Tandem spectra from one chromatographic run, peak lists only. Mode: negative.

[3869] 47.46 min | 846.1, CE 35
strong (>30%): 778.3 800.3 827.7 845.7
medium (5-30%): 525.5 733.0 802.4 823.8 828.8 836.4

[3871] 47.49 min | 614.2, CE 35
strong (>30%): 193.1 567.8 569.8 595.3 596.2
medium (5-30%): 455.2 470.4 542.8 568.7 578.0 591.5 596.8 613.8

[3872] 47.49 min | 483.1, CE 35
strong (>30%): 213.7 279.4 335.1 401.2 436.2 464.9 468.3 473.7 474.5 482.9
medium (5-30%): 303.2 342.1 398.1 439.3

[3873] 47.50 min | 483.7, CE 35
strong (>30%): 415.1 437.0 439.8 447.1 453.6 465.8
medium (5-30%): 352.3 367.2 378.2 425.0 448.2 463.1 465.1 474.1

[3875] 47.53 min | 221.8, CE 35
strong (>30%): 203.2 203.9
medium (5-30%): 177.1 178.0 222.0
weak (<5%): 85.2 96.8 176.2 202.0 204.8 207.0

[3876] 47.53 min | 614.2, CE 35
strong (>30%): 568.3 595.5
medium (5-30%): 524.7 551.2 569.4 570.2 574.1 577.6 584.0 596.4 598.4
weak (<5%): 307.4 388.3 517.9

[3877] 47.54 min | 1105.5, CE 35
strong (>30%): 1061.4 1085.7 1105.6
medium (5-30%): 1022.9 1045.6 1059.1 1066.1 1068.1 1086.3

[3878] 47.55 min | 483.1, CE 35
strong (>30%): 176.9 346.0 383.5 415.2 437.0 439.0 440.7 447.1 465.1 468.2
medium (5-30%): 399.0 406.9 446.2 479.0

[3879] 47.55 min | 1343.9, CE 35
strong (>30%): 1325.3

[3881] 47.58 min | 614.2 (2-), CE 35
strong (>30%): 567.9 568.8 573.7 595.7
medium (5-30%): 396.6 540.0 552.6 570.2 578.2 586.4 587.5 596.6 615.8 631.7

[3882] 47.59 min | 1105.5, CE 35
strong (>30%): 1086.1
medium (5-30%): 1079.2

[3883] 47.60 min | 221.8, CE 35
strong (>30%): 203.2 203.9
medium (5-30%): 177.0 205.0
weak (<5%): 178.1 191.9 192.8

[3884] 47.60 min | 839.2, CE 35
strong (>30%): 766.1 782.0 816.1 825.3
medium (5-30%): 717.4 731.2 749.0 772.0 781.4 800.9 820.6

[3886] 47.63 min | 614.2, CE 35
strong (>30%): 529.9 539.1 573.3 595.9 605.7
medium (5-30%): 519.0 541.6 549.9 567.8 569.4 592.2

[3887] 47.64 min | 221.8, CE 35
strong (>30%): 203.3 204.0
medium (5-30%): 205.4 221.8
weak (<5%): 177.5 180.1 190.9 206.9 215.9

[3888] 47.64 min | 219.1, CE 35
strong (>30%): 201.1
medium (5-30%): 201.9
weak (<5%): 173.0 175.2 203.1

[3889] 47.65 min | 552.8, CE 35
strong (>30%): 435.4 456.2 506.0 509.0 516.5 517.2 534.3 535.1 542.8
medium (5-30%): 454.5 485.1 497.1 507.7 544.3

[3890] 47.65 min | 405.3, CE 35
strong (>30%): 359.2
medium (5-30%): 131.0 237.1 313.4 331.2 361.3 370.2 378.7 387.2
weak (<5%): 204.7 300.6 305.1 341.3 375.2

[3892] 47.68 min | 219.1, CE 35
strong (>30%): 201.1
weak (<5%): 175.1 201.9 203.1

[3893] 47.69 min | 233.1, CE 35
strong (>30%): 215.2
weak (<5%): 187.1 189.0 217.2 233.2

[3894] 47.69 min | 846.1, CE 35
strong (>30%): 758.3 788.6 809.6 836.9
medium (5-30%): 701.1 732.0 753.7 766.7 777.6 799.9 802.0 804.1 828.1 846.4

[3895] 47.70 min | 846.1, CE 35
strong (>30%): 757.1 761.9 800.9 807.4 816.7
medium (5-30%): 704.6 782.9 828.8

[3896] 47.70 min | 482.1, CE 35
strong (>30%): 386.1 436.1 446.3 463.2 464.0 473.4
medium (5-30%): 394.2 423.1 426.9 429.6 437.4 438.4 444.0 455.5

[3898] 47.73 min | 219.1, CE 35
strong (>30%): 201.1
weak (<5%): 174.9 182.9 201.9 203.1

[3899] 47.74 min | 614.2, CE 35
strong (>30%): 495.4 570.0 579.5 591.3 596.7
medium (5-30%): 315.2 426.3 562.8 567.1 568.0 568.7 584.8 586.8 595.5

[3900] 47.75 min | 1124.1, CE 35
strong (>30%): 1062.5 1105.9 1106.7
medium (5-30%): 1067.9

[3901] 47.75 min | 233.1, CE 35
strong (>30%): 215.2
weak (<5%): 182.9 186.9 189.0 199.3 205.0 217.2 233.3

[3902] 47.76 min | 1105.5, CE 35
strong (>30%): 865.2 1037.4 1061.9 1086.2
medium (5-30%): 1015.8

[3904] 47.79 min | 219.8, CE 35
strong (>30%): 201.1 202.0
weak (<5%): 175.1 203.0 204.9 220.0

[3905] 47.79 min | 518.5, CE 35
strong (>30%): 257.2 435.8 456.3 457.0 461.6 472.1 482.0 500.3 501.1
medium (5-30%): 413.6 423.5 472.8 475.3 483.1

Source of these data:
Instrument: LTQ-FT (Thermo Fisher Scientific)
This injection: blank or medium control
Title: LC-MS analysis of parsley
